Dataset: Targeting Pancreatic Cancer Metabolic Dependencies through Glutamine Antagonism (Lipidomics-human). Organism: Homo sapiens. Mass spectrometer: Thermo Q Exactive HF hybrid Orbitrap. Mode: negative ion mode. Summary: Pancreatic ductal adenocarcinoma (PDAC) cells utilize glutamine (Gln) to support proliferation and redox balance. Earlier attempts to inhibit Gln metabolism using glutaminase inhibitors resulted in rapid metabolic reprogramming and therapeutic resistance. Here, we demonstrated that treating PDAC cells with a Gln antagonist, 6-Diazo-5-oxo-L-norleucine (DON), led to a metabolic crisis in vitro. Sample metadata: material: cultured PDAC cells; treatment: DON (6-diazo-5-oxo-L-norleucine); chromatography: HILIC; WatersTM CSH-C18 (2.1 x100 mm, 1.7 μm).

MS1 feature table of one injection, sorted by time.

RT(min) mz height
9.57 76.981 2.7e4
9.57 77.732 2.7e4
9.57 172.998 2.3e4
9.57 136.032 2.1e4
9.57 120.069 2.1e4
9.57 118.932 2.0e4
9.57 91.036 2.0e4
9.59 99.924 4.9e4
9.59 121.517 3.2e4
9.59 260.038 3.0e4
9.59 135.057 2.7e4
9.62 165.018 5.4e4
9.62 196.902 3.2e4
9.62 121.494 2.7e4
9.62 77.733 2.3e4
9.64 173.957 6.4e4
9.64 121.516 4.1e4
9.66 107.933 2.8e4
9.68 94.991 2.5e4
9.71 106.040 5.9e4
9.71 96.926 2.8e4
9.71 76.981 2.4e4
9.71 140.964 2.3e4
9.73 172.915 2.5e4
9.73 121.472 2.4e4
9.75 105.935 1.2e5
9.75 305.044 4.1e4
9.75 90.954 3.4e4
9.75 232.982 3.0e4
9.78 94.962 7.7e4
9.78 121.028 4.4e4
9.78 76.990 3.2e4
9.78 77.768 2.3e4
9.78 164.939 2.2e4
9.80 116.933 4.8e4
9.80 116.950 4.3e4
9.80 211.055 3.5e4
9.80 101.023 3.5e4
9.82 148.960 5.2e4
9.82 121.517 2.4e4
